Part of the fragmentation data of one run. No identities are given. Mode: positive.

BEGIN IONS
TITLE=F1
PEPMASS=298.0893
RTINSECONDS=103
198.0246 100
134.0655 48
298.0872 31
156.0152 25
256.0762 25
101.0745 23
162.0739 21
108.0469 18
215.0564 15
93.0360 11
END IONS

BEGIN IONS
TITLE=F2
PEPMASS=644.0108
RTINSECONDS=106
644.0090 100
641.0018 21
641.5072 6
602.0205 4
509.9127 2
456.0032 2
642.1647 2
637.9742 2
512.6236 2
310.0219 2
END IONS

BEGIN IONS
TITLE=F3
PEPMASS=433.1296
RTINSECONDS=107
319.0612 100
320.0660 39
433.1272 35
259.0372 14
303.0444 11
173.1323 11
301.0509 10
257.0650 10
306.0717 10
247.9379 9
END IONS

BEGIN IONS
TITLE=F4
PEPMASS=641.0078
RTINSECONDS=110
602.0290 100
562.0148 43
638.1504 43
605.1728 34
601.9874 33
620.4396 30
337.0542 28
479.0532 28
382.1707 26
528.6305 26
END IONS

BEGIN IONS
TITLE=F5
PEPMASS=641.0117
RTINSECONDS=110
641.0021 100
602.0261 54
521.9920 32
580.1367 21
562.0019 19
610.5289 17
596.2341 16
290.0031 16
298.0935 15
373.0503 15
END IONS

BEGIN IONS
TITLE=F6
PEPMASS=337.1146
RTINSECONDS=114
172.0935 100
234.1308 66
120.0874 59
297.2100 56
335.1707 54
335.0372 51
299.1159 49
157.0722 47
322.1143 47
177.0596 46
END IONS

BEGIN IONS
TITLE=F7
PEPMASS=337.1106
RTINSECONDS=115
337.1064 100
172.0896 22
331.2148 13
335.0934 11
198.0943 10
335.2192 10
84.0889 9
91.0723 9
319.1647 9
335.1379 9
END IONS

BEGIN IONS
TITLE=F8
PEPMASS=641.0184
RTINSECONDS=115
602.0266 100
562.0073 37
582.0166 35
290.0088 28
601.7787 26
166.0664 25
619.9725 23
288.9331 23
192.9614 22
372.0643 22
END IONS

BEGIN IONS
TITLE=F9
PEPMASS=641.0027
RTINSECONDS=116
640.9990 100
602.0187 71
603.0370 12
393.9848 12
206.0830 9
360.9675 9
537.9977 9
219.8604 8
369.2247 8
601.8719 8
END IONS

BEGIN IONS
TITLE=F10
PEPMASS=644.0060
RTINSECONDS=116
644.0115 100
641.0056 18
602.0231 8
641.5043 4
518.0112 3
274.9413 3
455.9921 3
287.0230 3
637.9785 3
622.0358 3
END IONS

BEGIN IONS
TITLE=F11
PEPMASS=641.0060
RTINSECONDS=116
640.9974 100
602.0268 40
603.0264 20
478.0181 12
521.9937 12
254.9279 12
339.0857 10
305.0205 9
617.9707 9
229.0708 8
END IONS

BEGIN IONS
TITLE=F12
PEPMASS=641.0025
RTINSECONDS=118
602.0192 100
641.0031 57
355.9561 15
553.9131 13
350.9482 12
453.9786 12
388.9769 11
582.0139 11
393.9749 11
257.0781 10
END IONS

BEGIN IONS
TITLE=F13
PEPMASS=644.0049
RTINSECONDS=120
644.0093 100
641.0107 24
602.0234 20
360.0214 4
562.0051 4
603.0184 4
313.9470 4
254.9210 4
413.8326 4
270.9901 3
END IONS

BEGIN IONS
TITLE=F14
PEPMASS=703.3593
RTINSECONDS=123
644.0123 100
703.3580 42
601.5373 12
622.0289 12
387.2149 12
602.0243 12
388.2204 11
685.9500 11
641.0007 10
228.1352 9
END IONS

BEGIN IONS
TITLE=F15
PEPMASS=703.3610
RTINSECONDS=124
644.0077 100
645.0148 27
387.2188 25
226.0647 15
622.0292 15
437.1858 14
602.0153 13
474.2443 13
397.1817 12
249.0526 12
END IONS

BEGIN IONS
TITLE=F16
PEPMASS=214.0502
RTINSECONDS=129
214.0489 100
172.9639 12
125.9897 12
178.0096 11
181.1105 11
131.9374 10
190.0155 9
84.9660 9
172.0893 8
176.0803 8
END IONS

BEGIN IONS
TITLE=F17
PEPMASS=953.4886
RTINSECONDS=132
953.4911 100
553.2929 27
544.5906 17
171.1144 16
355.1953 16
747.1741 15
555.2901 14
541.5813 12
426.5157 11
554.2897 11
END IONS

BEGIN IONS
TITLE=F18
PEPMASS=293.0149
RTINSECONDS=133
291.1480 100
293.0177 75
275.1166 16
123.0703 10
245.1020 9
258.1120 9
231.1165 8
276.1229 7
136.0790 6
163.0968 6
END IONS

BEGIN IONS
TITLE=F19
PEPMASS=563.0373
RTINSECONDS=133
293.0143 100
295.0119 15
294.0156 10
156.0155 4
311.0221 4
END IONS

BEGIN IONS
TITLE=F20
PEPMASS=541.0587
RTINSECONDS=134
271.0322 100
156.0151 55
272.0374 13
116.0312 9
273.0379 8
246.0429 7
524.7321 6
465.5132 6
474.5157 6
395.9472 6
END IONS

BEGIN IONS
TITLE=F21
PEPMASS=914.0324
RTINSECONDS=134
293.0156 100
294.0190 20
376.0968 19
643.9944 12
295.0106 11
417.0511 8
311.0234 8
271.0320 7
360.3880 7
314.9861 7
END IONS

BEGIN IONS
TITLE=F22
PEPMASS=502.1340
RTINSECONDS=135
502.1315 100
156.0141 74
330.1029 28
499.3274 18
347.1236 16
277.1939 15
348.1323 14
157.0220 12
206.1236 12
293.0102 12
END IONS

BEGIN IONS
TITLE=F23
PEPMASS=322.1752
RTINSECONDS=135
191.0890 100
303.1376 29
114.0609 16
120.0545 14
193.0860 11
149.0800 10
192.0861 9
138.0992 7
181.1062 6
174.0652 6
END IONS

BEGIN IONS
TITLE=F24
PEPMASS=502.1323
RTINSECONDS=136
502.1347 100
156.0146 79
190.1118 14
347.1290 13
173.0818 13
330.1030 10
277.1918 9
315.1311 8
421.2038 6
92.0563 6
END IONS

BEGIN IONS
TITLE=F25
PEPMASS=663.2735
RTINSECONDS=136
343.1300 100
344.1395 27
622.0248 19
345.1298 14
213.0720 6
602.0286 6
641.5269 5
641.0103 5
325.1035 5
604.7026 4
END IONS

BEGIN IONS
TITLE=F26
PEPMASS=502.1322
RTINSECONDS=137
502.1341 100
156.0154 79
347.1281 13
190.1098 10
108.0473 10
499.3248 9
92.0587 9
330.0990 9
158.0161 8
157.0190 6
END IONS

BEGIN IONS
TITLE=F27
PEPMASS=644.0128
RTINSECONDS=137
644.0145 100
602.0203 22
641.0047 19
641.5037 13
601.9803 7
622.0203 6
262.0276 6
140.0736 5
129.1106 5
307.1700 5
END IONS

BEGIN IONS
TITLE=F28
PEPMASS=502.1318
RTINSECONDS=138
156.0145 100
502.1301 77
347.1323 19
499.3313 19
92.0569 14
330.1038 13
190.1138 11
108.0495 10
173.0883 8
157.0155 8
END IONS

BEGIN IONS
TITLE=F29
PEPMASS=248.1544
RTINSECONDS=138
248.1557 100
225.0933 100
229.2035 69
226.0970 21
155.1210 19
226.0652 16
119.0565 11
212.1773 10
240.1384 10
227.1503 9
END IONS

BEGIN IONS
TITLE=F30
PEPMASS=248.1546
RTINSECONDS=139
248.1524 100
225.0939 72
229.2049 47
155.1207 31
226.0946 18
112.1166 15
119.0533 9
113.0758 7
227.1450 7
129.1415 7
END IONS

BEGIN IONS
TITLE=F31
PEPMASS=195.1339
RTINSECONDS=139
120.0845 100
126.0958 79
125.0874 51
193.0973 39
124.0801 38
110.0686 37
148.1029 34
136.1172 30
106.0793 25
187.1193 24
END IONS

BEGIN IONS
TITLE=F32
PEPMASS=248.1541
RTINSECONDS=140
248.1535 100
225.0931 89
229.2044 45
155.1208 35
226.0967 19
119.0532 9
129.1406 9
240.1415 8
112.1155 7
84.0857 7
END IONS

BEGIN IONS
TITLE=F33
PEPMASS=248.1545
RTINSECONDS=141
248.1542 100
225.0931 85
229.2054 44
155.1207 29
226.0967 13
112.1170 13
227.1494 9
119.0540 8
230.2071 7
240.1426 7
END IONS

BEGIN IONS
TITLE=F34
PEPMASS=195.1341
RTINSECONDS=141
195.1349 100
125.0879 69
193.0998 60
126.0941 45
135.0454 31
124.0812 21
175.0877 21
166.0873 19
120.0863 18
148.1072 18
END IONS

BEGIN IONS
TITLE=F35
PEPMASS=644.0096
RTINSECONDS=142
644.0109 100
641.0048 28
602.0201 21
582.0264 8
215.1391 7
375.9575 6
622.0265 6
603.0079 6
603.0316 6
642.0078 6
END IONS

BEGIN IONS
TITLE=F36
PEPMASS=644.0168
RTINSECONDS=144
644.0109 100
641.0031 29
602.0241 14
641.5074 10
353.9765 5
457.9859 5
416.1354 4
622.0200 4
221.0484 3
195.0542 3
END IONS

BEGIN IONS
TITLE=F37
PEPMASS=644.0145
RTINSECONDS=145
644.0132 100
641.0047 34
602.0316 26
641.5047 10
641.3701 7
641.0607 5
520.4867 5
305.9897 4
316.1638 4
344.0808 4
END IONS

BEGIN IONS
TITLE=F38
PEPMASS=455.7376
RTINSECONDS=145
206.1200 100
222.1157 63
453.2246 45
86.1041 38
441.2334 29
159.0815 24
165.0597 24
141.0722 21
223.1158 20
137.0641 17
END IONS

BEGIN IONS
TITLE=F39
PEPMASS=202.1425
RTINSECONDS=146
202.1418 100
126.0959 49
125.0873 40
140.1048 38
195.1188 33
193.0998 25
84.0863 17
175.0893 16
196.1243 14
166.0891 13
END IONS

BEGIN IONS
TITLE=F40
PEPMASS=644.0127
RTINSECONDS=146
644.0094 100
641.0054 36
602.0232 14
641.5093 6
311.9540 5
603.0291 5
274.9362 4
474.1705 4
639.9700 4
641.2159 4
END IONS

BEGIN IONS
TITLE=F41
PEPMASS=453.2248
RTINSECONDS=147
453.2258 100
86.1028 25
451.2223 23
328.2143 23
126.0278 18
427.9762 15
292.1205 15
84.0886 13
144.1093 11
159.0860 10
END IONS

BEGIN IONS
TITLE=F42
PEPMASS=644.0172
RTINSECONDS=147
644.0104 100
641.0092 25
602.0251 18
582.0264 6
641.9910 6
517.9987 6
641.5060 5
569.2206 5
436.0109 4
270.9895 4
END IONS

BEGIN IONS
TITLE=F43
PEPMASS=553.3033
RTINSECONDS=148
553.3031 100
100.0826 15
171.1519 13
437.2043 10
267.0682 9
245.2389 7
373.1778 7
227.0768 4
535.2913 4
136.0792 4
END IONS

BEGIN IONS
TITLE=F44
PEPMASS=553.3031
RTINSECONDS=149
553.3014 100
100.0824 21
171.1535 8
437.2174 6
129.1421 6
338.1405 6
537.2857 4
129.1053 3
441.1652 3
79.0594 3
END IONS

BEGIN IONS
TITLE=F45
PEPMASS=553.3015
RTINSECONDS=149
553.3033 100
100.0818 11
437.2005 4
472.2809 4
171.1509 3
267.0694 3
245.2341 3
473.2790 3
387.1665 2
388.2184 2
END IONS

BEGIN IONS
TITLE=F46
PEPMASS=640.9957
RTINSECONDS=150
641.0032 100
602.0217 68
213.1253 47
280.1388 15
457.9823 13
639.3407 10
136.0795 10
428.2548 10
518.0116 10
597.9246 9
END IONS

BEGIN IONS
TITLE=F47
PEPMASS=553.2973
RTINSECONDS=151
553.3033 100
472.2791 10
100.0794 8
260.0887 8
187.0943 7
437.2057 7
359.0903 7
148.0916 7
194.9955 6
266.0731 6
END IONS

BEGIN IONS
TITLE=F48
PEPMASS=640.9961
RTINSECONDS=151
640.9987 100
602.0256 74
213.1244 33
582.0186 17
639.3804 13
501.9973 12
137.0644 12
603.0223 11
245.9396 10
469.2104 10
END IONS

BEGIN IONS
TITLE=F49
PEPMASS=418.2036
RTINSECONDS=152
236.1281 100
253.1556 81
123.0483 60
418.2033 51
165.0578 32
237.1342 13
254.1622 9
398.0990 7
124.0542 6
409.0450 5
END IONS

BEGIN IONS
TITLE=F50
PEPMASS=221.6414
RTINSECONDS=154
107.0547 100
206.1216 36
108.0584 7
121.0682 7
END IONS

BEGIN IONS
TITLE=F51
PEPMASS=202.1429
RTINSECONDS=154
202.1431 100
125.0879 54
126.0961 46
195.1160 36
140.1031 30
193.1026 16
124.0853 12
110.0666 10
86.1018 10
147.0984 10
END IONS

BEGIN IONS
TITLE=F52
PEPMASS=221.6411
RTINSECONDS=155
107.0541 100
206.1198 54
108.0570 12
207.1267 6
100.0816 5
END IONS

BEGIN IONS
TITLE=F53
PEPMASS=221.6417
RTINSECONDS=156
107.0541 100
206.1207 38
199.0710 24
121.0644 16
108.0588 13
199.2516 8
124.0800 8
208.0737 7
182.9642 7
187.1300 5
END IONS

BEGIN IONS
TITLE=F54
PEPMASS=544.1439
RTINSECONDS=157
156.0143 100
544.1455 99
371.1298 44
198.0228 31
92.0557 25
389.1419 22
108.0482 18
354.1065 12
372.1151 12
229.1552 11
END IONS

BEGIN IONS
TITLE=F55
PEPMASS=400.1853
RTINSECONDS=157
400.1862 100
370.1388 24
379.1183 21
256.0521 9
286.0948 9
361.1099 8
366.1445 8
254.1016 7
301.1151 7
385.1617 7
END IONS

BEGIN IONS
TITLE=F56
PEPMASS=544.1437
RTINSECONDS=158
156.0149 100
544.1449 58
371.1265 28
198.0254 22
134.0610 17
389.1455 14
92.0549 12
157.0207 11
108.0491 9
279.0847 8
END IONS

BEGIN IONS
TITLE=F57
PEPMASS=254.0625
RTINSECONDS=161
254.0617 100
156.0155 47
108.0503 10
93.0622 10
160.0923 9
147.0821 8
99.0627 7
92.0568 6
188.0879 5
190.1046 4
END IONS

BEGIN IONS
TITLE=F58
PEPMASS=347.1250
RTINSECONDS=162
347.1233 100
241.0991 32
242.1109 15
214.0891 13
319.1337 12
329.1183 12
186.0913 11
345.2090 11
159.0816 11
202.1210 11
END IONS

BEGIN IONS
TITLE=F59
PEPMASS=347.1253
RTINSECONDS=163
347.1243 100
345.2030 22
301.1234 17
157.1391 16
287.1095 14
255.1165 13
227.1283 12
191.1267 12
166.0509 12
120.0475 11
END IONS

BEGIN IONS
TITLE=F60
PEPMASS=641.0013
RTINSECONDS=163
641.0045 100
602.0211 55
213.1233 23
602.9103 13
492.2544 12
163.0766 12
581.7017 12
601.9717 12
456.4698 11
543.5410 11
END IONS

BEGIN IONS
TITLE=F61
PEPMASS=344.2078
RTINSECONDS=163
344.2077 100
185.1674 38
213.1624 29
85.0359 28
86.1033 21
239.1318 16
231.1704 12
159.0973 11
267.1302 10
163.0822 9
END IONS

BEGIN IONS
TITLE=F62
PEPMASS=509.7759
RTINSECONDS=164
187.1103 100
86.1061 12
185.0968 9
188.1140 9
300.1970 7
175.1143 7
187.1429 6
215.1402 6
169.0733 5
398.2063 5
END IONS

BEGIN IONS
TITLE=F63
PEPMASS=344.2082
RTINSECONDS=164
344.2089 100
213.1616 34
86.1043 24
185.1705 24
239.1297 22
287.1040 14
285.1342 12
95.0906 11
137.1019 10
267.1190 8
END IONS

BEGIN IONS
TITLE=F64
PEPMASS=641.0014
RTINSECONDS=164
641.0047 100
602.0232 64
213.1212 18
582.0206 17
622.0295 14
517.9979 13
440.2543 12
185.0420 10
343.0654 10
344.2314 10
END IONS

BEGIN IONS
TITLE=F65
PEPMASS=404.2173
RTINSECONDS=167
404.2205 100
280.1442 82
281.1494 24
279.1324 21
84.0865 12
193.1039 11
166.0859 11
359.2815 9
402.0484 8
250.0733 8
END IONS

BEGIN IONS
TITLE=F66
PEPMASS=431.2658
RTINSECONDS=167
431.2666 100
307.1915 43
349.0695 19
176.0598 9
267.0989 8
308.1905 8
221.1300 7
283.0933 6
195.1157 6
429.2679 6
END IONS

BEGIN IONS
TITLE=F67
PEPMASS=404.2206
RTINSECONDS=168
404.2175 100
280.1447 76
193.0970 14
279.1322 11
262.1326 11
207.1147 11
280.0860 8
402.1546 8
402.6657 8
135.1255 7
END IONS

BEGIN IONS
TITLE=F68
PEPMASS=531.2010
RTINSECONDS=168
531.2025 100
446.1496 39
487.1762 25
513.1882 24
365.1607 20
85.0379 19
487.1302 18
146.0022 13
226.0521 13
430.1145 13
END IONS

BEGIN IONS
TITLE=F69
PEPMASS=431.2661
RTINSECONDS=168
431.2672 100
307.1901 59
308.1901 17
267.1034 6
195.1152 6
176.0558 6
194.1067 5
248.1543 5
176.0734 4
306.1817 4
END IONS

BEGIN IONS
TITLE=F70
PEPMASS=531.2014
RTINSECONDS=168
531.2020 100
487.1768 54
513.2029 24
416.1096 21
335.1216 20
320.6654 17
446.1382 16
320.0789 15
526.2485 15
286.1205 14
END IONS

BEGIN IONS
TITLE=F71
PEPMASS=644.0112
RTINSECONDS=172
644.0104 100
641.0023 29
641.5054 10
642.0117 5
641.2895 4
518.0103 4
352.1830 4
602.0304 4
451.2233 3
433.1179 3
END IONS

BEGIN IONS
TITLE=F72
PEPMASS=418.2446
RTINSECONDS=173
294.1586 100
293.1489 34
295.1602 29
193.1023 20
416.2144 18
166.0884 15
179.0939 11
147.0916 9
292.1411 9
175.0888 8
END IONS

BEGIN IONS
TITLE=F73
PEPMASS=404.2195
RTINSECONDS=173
404.2205 100
280.1436 58
279.1331 23
166.0880 21
132.0846 14
272.1525 13
281.1445 13
301.1700 13
84.0516 11
261.1227 11
END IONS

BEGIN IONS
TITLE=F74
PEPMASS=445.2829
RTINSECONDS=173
445.2787 100
321.2065 21
221.1337 12
322.1946 8
129.1067 8
301.1561 7
86.1044 6
299.1380 6
329.2382 6
326.2473 5
END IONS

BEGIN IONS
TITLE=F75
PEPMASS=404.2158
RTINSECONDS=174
280.1432 100
404.2194 79
281.1487 25
279.1401 23
402.2064 16
193.0930 14
360.1783 11
234.1394 11
361.0905 11
167.0832 8
END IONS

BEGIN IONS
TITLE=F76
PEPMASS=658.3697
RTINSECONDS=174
658.3698 100
602.0204 12
641.0035 8
469.5758 7
227.0842 6
163.0464 6
328.1020 6
478.9022 6
127.0925 6
406.0551 6
END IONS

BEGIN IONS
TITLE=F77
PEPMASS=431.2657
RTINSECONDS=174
431.2672 100
307.1899 55
308.1942 8
262.1918 7
306.1788 6
159.0959 6
248.1529 5
149.1082 5
309.1942 4
429.2508 4
END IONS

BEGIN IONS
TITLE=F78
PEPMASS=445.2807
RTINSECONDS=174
445.2841 100
321.2065 46
180.1070 28
207.1100 21
195.1170 19
126.0927 16
221.1276 15
194.1031 11
276.2095 8
320.2054 8
END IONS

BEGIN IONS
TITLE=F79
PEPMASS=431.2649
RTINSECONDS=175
431.2664 100
307.1913 37
221.1329 11
308.1964 6
166.0900 5
262.1912 4
207.1175 4
180.1059 4
112.0796 4
306.1819 4
END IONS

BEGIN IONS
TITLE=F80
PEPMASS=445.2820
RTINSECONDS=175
445.2819 100
321.2078 16
180.1056 13
208.1236 10
207.1173 9
149.1130 7
322.2065 6
162.1192 6
221.1302 6
195.1198 6
END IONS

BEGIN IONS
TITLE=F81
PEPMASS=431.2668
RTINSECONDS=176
431.2642 100
307.1917 24
195.1170 9
429.2479 9
306.1808 7
308.1971 6
207.1149 6
221.1310 6
168.1037 4
193.1038 4
END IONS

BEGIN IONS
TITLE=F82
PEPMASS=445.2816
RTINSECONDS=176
445.2817 100
321.2063 80
180.1029 18
320.1920 14
163.1250 13
86.1046 11
126.0952 11
221.1359 10
301.0604 10
189.1393 10
END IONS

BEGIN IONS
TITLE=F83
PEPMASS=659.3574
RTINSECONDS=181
659.3591 100
229.1572 46
226.1584 13
333.1418 12
268.1269 11
493.2883 10
315.1312 9
246.1100 7
286.1391 7
120.0845 7
END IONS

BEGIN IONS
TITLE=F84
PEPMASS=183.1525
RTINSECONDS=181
156.1422 100
183.1520 63
157.1447 11
85.0707 5
159.9721 5
END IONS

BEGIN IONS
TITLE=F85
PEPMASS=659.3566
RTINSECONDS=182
659.3599 100
229.1580 48
228.1015 19
157.0639 18
226.1616 10
175.0762 10
333.1369 8
129.1055 7
268.1343 7
147.0817 6
END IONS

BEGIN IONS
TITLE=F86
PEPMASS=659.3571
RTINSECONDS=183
659.3584 100
229.1567 46
226.1575 27
175.0737 17
228.0952 14
610.3573 11
157.0628 11
129.1048 10
120.0859 8
185.0931 8
END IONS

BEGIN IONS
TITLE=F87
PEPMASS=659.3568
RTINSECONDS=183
659.3572 100
229.1556 32
228.0979 10
226.1552 10
333.1384 7
147.0825 5
157.0654 4
159.0792 4
268.1313 4
230.1607 4
END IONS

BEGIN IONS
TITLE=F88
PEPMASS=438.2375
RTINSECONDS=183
438.2378 100
314.1640 54
207.1170 40
180.1055 16
313.1437 9
317.1682 7
315.1607 6
183.1227 6
436.2130 6
206.1089 5
END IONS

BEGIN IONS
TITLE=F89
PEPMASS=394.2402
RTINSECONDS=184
229.1561 100
394.2400 73
328.6922 67
157.1000 45
120.0869 34
349.0020 34
226.1578 32
347.2486 30
129.1066 28
314.6983 28
END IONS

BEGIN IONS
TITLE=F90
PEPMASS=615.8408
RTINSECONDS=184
615.8438 100
229.1570 61
493.2880 32
159.0783 26
493.7923 23
131.0872 20
247.9354 20
243.9431 19
246.9239 19
472.2857 18
END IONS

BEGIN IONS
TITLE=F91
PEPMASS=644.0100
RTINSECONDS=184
644.0125 100
641.0070 49
602.0163 28
641.5070 20
642.3406 13
198.0997 10
633.3074 9
414.2218 9
552.8301 7
555.3715 7
END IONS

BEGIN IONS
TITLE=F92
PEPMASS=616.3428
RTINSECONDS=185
540.0046 100
245.9366 87
229.1566 79
393.9702 78
616.3430 70
247.9350 63
269.9378 55
331.9548 50
159.0814 47
493.2873 45
END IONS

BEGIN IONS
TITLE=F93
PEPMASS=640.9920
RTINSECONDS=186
602.0209 100
373.9615 30
603.0424 30
229.1522 30
412.1262 29
129.1172 22
147.9498 20
248.9821 20
622.0327 20
186.9657 19
END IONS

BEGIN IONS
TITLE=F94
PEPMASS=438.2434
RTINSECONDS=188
314.1626 100
438.2389 96
207.1153 87
180.1046 16
166.0884 14
315.1597 10
208.1175 10
317.1511 10
313.1645 9
124.0786 9
END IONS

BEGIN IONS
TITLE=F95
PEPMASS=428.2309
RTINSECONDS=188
428.2325 100
418.2567 13
407.1570 9
232.1284 9
86.1019 9
89.0639 7
133.0931 7
256.0520 7
418.3333 7
286.1757 6
END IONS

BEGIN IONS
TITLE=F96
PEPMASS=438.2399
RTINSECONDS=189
438.2397 100
314.1645 93
207.1157 86
378.0950 48
208.1218 22
315.1682 21
179.0990 15
180.1037 13
321.0823 13
313.1545 12
END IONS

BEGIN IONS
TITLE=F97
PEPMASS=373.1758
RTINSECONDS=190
373.1738 100
204.0698 18
349.0114 12
327.9607 8
358.0085 7
339.0022 7
124.0800 6
247.9310 6
302.0786 6
313.9409 6
END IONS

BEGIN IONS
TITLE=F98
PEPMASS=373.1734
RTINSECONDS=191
373.1788 100
349.0049 91
358.0106 87
338.9969 50
360.0208 40
243.9377 40
331.9510 34
204.0518 32
229.9227 29
227.9558 27
END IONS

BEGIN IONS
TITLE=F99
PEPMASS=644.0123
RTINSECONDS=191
644.0118 100
641.0044 43
602.0217 18
641.3732 14
641.5178 14
622.0324 14
640.3501 12
637.9780 11
540.0076 8
464.2250 7
END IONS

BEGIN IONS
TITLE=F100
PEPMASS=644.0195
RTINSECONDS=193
644.0117 100
641.0018 22
602.0170 11
641.5112 7
541.9091 4
641.4307 4
351.9613 4
311.9586 4
491.5724 3
491.6771 3
END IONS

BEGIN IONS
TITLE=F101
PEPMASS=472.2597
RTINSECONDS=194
472.2539 100
229.1512 26
469.7513 22
166.0901 16
469.2492 14
89.0635 12
461.3493 11
408.9781 11
118.0010 10
458.2707 10
END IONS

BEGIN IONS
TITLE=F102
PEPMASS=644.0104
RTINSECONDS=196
644.0143 100
641.0031 29
641.5109 13
602.0192 11
622.0260 7
641.7468 7
641.4046 5
642.1641 5
100.9595 5
476.1698 4
END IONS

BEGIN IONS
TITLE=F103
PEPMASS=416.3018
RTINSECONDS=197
416.3023 100
294.1584 10
391.1135 9
261.0920 5
193.0986 5
166.0921 5
413.6876 5
414.2835 5
121.1026 4
124.0798 4
END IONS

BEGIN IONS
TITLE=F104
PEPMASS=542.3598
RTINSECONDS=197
215.1424 100
328.2166 16
216.1474 13
524.2083 11
310.2116 10
289.1305 10
540.2393 10
333.0105 9
510.4972 9
253.0949 9
END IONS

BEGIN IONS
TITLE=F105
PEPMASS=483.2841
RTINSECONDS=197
466.2940 100
329.1457 83
481.2291 78
349.1353 66
437.2242 64
144.0841 59
358.1785 59
357.1769 58
345.1520 55
121.0683 53
END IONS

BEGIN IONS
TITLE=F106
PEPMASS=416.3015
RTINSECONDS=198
416.3013 100
149.1376 8
85.0359 7
294.1555 6
414.1902 6
414.2898 6
193.0982 5
105.0759 5
175.0829 5
147.1219 5
END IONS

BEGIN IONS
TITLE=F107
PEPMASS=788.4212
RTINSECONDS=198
788.4222 100
413.2038 52
314.1355 38
185.0962 33
229.1567 31
532.2770 27
385.2054 19
560.2726 17
690.3292 14
216.1226 13
END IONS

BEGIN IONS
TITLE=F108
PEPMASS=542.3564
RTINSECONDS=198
215.1430 100
542.3503 16
216.1472 15
197.1296 14
328.2276 13
299.1269 10
313.1477 10
240.0798 9
459.1512 8
198.1393 8
END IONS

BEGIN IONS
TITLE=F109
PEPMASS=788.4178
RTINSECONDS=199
788.4226 100
413.2050 49
314.1407 46
560.2758 30
385.2103 21
227.1061 20
326.1681 18
644.0117 17
229.1525 15
185.0963 14
END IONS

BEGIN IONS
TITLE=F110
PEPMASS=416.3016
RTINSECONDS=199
416.3001 100
414.2893 26
413.6927 17
193.1007 13
391.0858 11
149.1374 10
294.1551 10
208.0446 9
414.2348 9
312.0724 8
END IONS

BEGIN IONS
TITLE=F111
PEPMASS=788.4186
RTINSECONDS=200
788.4219 100
413.2056 52
314.1329 51
560.2706 42
185.0952 38
229.1592 36
376.2224 31
315.1413 27
414.2051 21
157.1017 18
END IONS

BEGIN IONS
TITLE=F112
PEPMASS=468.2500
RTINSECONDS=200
344.1759 100
468.2506 61
285.1572 33
271.1461 24
345.1769 23
270.1365 21
343.1676 15
197.1118 11
212.1333 10
465.2062 9
END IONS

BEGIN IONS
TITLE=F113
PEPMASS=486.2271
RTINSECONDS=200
484.3027 100
349.1409 81
345.1472 35
138.0952 27
350.1441 18
168.0691 17
486.2261 15
156.0763 14
289.1223 13
466.2819 12
END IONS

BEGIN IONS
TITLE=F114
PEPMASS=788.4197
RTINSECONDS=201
788.4245 100
385.2134 43
227.1032 36
560.2670 30
413.2031 27
315.1427 24
414.2125 23
157.1016 22
286.1420 20
314.1436 20
END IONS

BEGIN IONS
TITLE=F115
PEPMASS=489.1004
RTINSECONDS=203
489.1010 100
172.0851 32
332.0825 30
333.0862 29
334.0963 26
349.1436 25
487.5483 21
229.1554 21
486.7065 21
361.1364 20
END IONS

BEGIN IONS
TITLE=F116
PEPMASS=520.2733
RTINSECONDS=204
520.2712 100
178.0942 9
397.1598 8
354.7148 8
393.1663 7
430.2038 7
333.1548 7
438.7327 7
169.1104 7
195.0939 7
END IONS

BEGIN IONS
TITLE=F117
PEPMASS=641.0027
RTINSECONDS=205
641.0046 100
602.0226 69
216.1521 32
257.1320 31
397.2165 29
265.9533 27
494.1410 25
562.0346 24
323.8508 24
204.9600 23
END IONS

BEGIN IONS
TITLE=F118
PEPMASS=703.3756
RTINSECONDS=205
204.0896 100
644.0063 77
138.0586 34
186.0782 31
168.0751 16
204.0526 16
621.1082 15
126.0609 14
622.0381 14
222.1015 14
END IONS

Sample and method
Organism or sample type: Homo sapiens
Mass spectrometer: impact
This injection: method: C18 reverse phase, ESI positive, Maxis Impact HD; clinical group: healthy; extract: ethanol-water (9:1); material: feces; time: day 14
Title: Malawi Legume Study
